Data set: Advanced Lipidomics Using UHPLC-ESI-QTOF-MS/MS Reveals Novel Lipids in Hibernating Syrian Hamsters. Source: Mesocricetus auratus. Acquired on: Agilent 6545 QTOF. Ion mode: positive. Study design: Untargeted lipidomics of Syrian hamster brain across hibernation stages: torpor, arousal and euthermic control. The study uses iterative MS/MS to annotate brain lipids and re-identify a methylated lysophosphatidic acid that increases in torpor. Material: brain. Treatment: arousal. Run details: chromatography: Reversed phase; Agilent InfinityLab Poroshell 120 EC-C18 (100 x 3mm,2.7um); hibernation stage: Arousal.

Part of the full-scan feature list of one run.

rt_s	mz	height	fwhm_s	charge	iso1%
750	580.578	7.3e2	28	-	-
751	650.645	2.6e3	4	-	-
751	672.626	2.2e3	4	-	-
751	657.581	1.7e3	8	1	48
751	740.723	1.5e3	4	-	-
751	631.564	1.2e3	4	-	-
751	712.682	1.1e3	7	-	-
751	635.644	9.1e2	26	-	-
751	734.662	8.2e2	6	-	-
751	923.800	6.8e2	8	-	-
751	805.699	6.5e2	17	-	-
752	937.739	3.8e3	5	1	65
752	725.641	3.4e3	11	1	50
752	1110.376	2.0e3	5	1	84
752	823.664	1.9e3	4	-	-
752	1069.349	1.3e3	4	1	94
752	627.604	9.9e2	4	-	-
752	800.656	8.0e2	5	-	-
752	1502.004	7.6e2	7	-	-
752	484.384	6.8e2	16	-	-
753	684.614	2.2e3	7	1	57
753	830.697	1.9e3	8	1	51
753	1109.374	1.7e3	5	-	-
753	1068.347	1.0e3	5	-	-
753	148.097	9.7e2	73	-	-
753	752.990	6.9e2	7	-	-
753	854.754	6.9e2	14	-	-
754	856.709	2.0e3	12	1	33
754	753.546	1.8e3	5	-	-
754	1473.973	9.0e2	4	-	-
754	1451.988	7.4e2	5	-	-
754	882.568	7.3e2	11	-	-
754	116.107	6.1e2	27	-	-
754	599.460	5.3e2	13	-	-
755	625.518	9.8e2	7	-	-
755	953.791	8.8e2	11	1	71
755	804.685	7.2e2	8	-	-
755	351.194	6.0e2	12	-	-
755	552.544	5.3e2	9	-	-
755	599.572	5.2e2	6	-	-
755	297.986	5.2e2	10	-	-
755	613.476	5.0e2	5	-	-
756	1202.334	3.8e3	5	1	111
756	851.745	3.6e3	25	-	-
756	575.503	1.2e3	7	-	-
756	921.864	9.1e2	12	-	-
756	110.084	8.7e2	8	-	-
756	1499.988	8.4e2	5	-	-
756	1478.005	8.0e2	5	-	-
756	920.863	7.7e2	11	-	-
756	751.656	7.2e2	9	-	-
757	737.556	3.4e3	5	1	42
757	855.704	2.5e3	13	-	-
757	957.821	2.5e3	8	1	67
757	800.715	2.0e3	4	1	49
757	846.695	1.0e3	7	-	-
757	931.802	8.6e2	5	-	-
757	898.727	8.3e2	7	1	79
757	930.763	8.2e2	7	-	-
757	826.718	7.0e2	25	1	76
757	345.231	6.0e2	6	-	-
757	300.289	5.5e2	20	-	-
758	185.168	9.5e2	40	-	-
758	777.670	8.6e2	18	-	-
758	652.412	6.6e2	41	-	-
758	392.989	6.5e2	10	-	-
758	427.389	6.3e2	37	-	-
758	724.654	6.0e2	8	-	-
759	865.761	3.1e3	26	1	67
759	710.712	2.3e3	5	1	60
759	601.517	1.5e3	6	-	-
759	493.420	7.9e2	336	-	-
759	300.989	6.5e2	6	-	-
759	323.042	5.5e2	10	-	-
760	652.646	2.3e3	40	1	43
760	1185.393	2.2e3	6	1	58
760	1184.394	1.8e3	6	-	-
760	754.739	1.8e3	5	1	46
760	881.780	1.5e3	23	-	-
760	985.771	1.5e3	14	1	67
760	1183.393	1.5e3	7	-	-
760	696.685	1.3e3	7	-	-
760	718.666	8.7e2	6	-	-
760	752.723	6.6e2	11	-	-
760	765.671	5.3e2	5	-	-
761	683.629	1.6e3	7	-	-
761	722.711	1.0e3	5	-	-
761	647.559	9.9e2	8	-	-
761	1142.366	9.7e2	4	1	108
761	355.368	7.5e2	26	-	-
761	370.387	7.3e2	17	-	-
761	597.598	5.8e2	7	-	-
762	642.601	9.3e2	7	-	-
762	336.311	7.8e2	109	-	-
762	663.532	5.9e2	5	-	-
762	177.013	5.3e2	8	-	-
763	699.659	1.2e3	10	-	-
763	739.657	8.6e2	25	-	-
763	823.748	6.5e2	19	-	-
764	1276.352	3.4e3	5	1	124
764	698.632	7.0e2	13	-	-
764	225.136	6.9e2	7	-	-
764	366.995	5.9e2	10	-	-
764	496.984	5.7e2	7	-	-
765	128.126	1.2e3	16	-	-
765	657.579	7.1e2	4	-	-
765	273.184	5.7e2	8	-	-
765	151.121	5.6e2	7	-	-
765	571.430	5.4e2	6	-	-
766	879.776	3.5e3	25	1	68
766	869.719	3.2e3	12	1	56
766	461.286	7.0e2	19	-	-
766	694.682	6.7e2	4	-	-
766	649.659	6.6e2	29	-	-
766	895.735	6.0e2	7	-	-
766	740.661	5.4e2	8	-	-
767	817.610	3.5e3	5	1	58
767	1013.797	2.2e3	12	1	62
767	955.805	1.2e3	12	1	64
767	172.096	7.4e2	33	-	-
767	717.581	6.8e2	4	-	-
767	933.823	6.7e2	7	-	-
767	972.768	5.6e2	9	-	-
768	1257.411	1.6e3	5	1	96
768	327.201	1.4e3	419	-	-
768	603.533	1.3e3	7	-	-
768	226.989	1.1e3	19	-	-
768	210.196	8.8e2	33	-	-
768	1217.385	8.0e2	4	1	87
769	344.228	3.1e3	467	1	20
769	959.838	1.7e3	9	1	62
769	724.727	1.1e3	8	-	-
769	740.715	8.7e2	9	-	-
769	601.518	8.3e2	5	-	-
769	703.538	5.4e2	6	-	-
770	894.794	1.2e3	22	-	-
770	768.755	1.1e3	7	-	-
770	892.718	1.0e3	4	-	-
770	1478.006	1.0e3	4	-	-
770	399.356	9.6e2	342	-	-
770	639.615	7.1e2	12	-	-
770	949.892	6.2e2	23	-	-
770	663.675	5.5e2	19	-	-
770	680.660	5.4e2	5	-	-
770	809.729	5.3e2	6	-	-
771	950.770	4.6e3	5	-	-
771	753.671	3.2e3	8	1	54
771	712.645	1.9e3	10	1	55
771	736.727	1.1e3	11	-	-
771	610.608	9.4e2	9	-	-
771	717.598	9.1e2	5	-	-
771	789.618	5.8e2	10	-	-
771	262.981	5.5e2	25	-	-
772	1351.371	3.7e3	5	1	116
772	1350.370	2.7e3	5	-	-
772	758.987	6.3e2	35	-	-
772	653.619	5.8e2	6	-	-
772	861.677	1.5e3	16	1	86
772	465.387	7.6e2	18	-	-
772	440.358	5.9e2	19	-	-
772	177.014	5.7e2	6	-	-
773	779.690	1.1e3	21	1	61
773	655.633	1.1e3	8	-	-
773	338.255	9.2e2	100	-	-
773	738.662	6.9e2	9	-	-
773	558.436	6.9e2	11	-	-
773	481.025	6.2e2	6	-	-
774	987.796	2.0e3	9	1	63
774	893.792	1.7e3	25	-	-
774	842.709	1.3e3	14	1	86
774	1331.430	1.2e3	4	1	113
774	847.662	8.6e2	12	1	55
774	413.266	8.1e2	104	-	-
774	863.637	7.4e2	10	-	-
774	608.607	6.6e2	16	-	-
774	525.015	6.2e2	12	-	-
774	477.367	5.9e2	29	-	-
774	443.012	5.5e2	7	-	-
775	895.789	7.8e2	26	-	-
775	138.091	6.9e2	11	-	-
775	351.194	5.8e2	36	-	-
776	805.702	2.0e3	13	1	64
776	607.603	1.0e3	19	-	-
776	764.676	8.2e2	12	1	64
776	645.497	7.5e2	333	-	-
776	1054.820	7.4e2	5	-	-
776	909.751	7.2e2	12	-	-
776	653.635	5.8e2	6	-	-
776	333.299	5.7e2	17	-	-
776	228.196	5.6e2	27	-	-
776	484.409	5.6e2	16	-	-
777	790.691	6.8e2	6	-	-
777	366.996	6.7e2	11	-	-
777	217.105	6.6e2	10	-	-
777	791.693	6.4e2	9	-	-
777	221.117	6.2e2	11	-	-
777	785.679	5.6e2	4	-	-
777	824.756	5.0e2	11	-	-
778	738.744	2.3e3	5	1	49
778	962.910	1.4e3	10	1	92
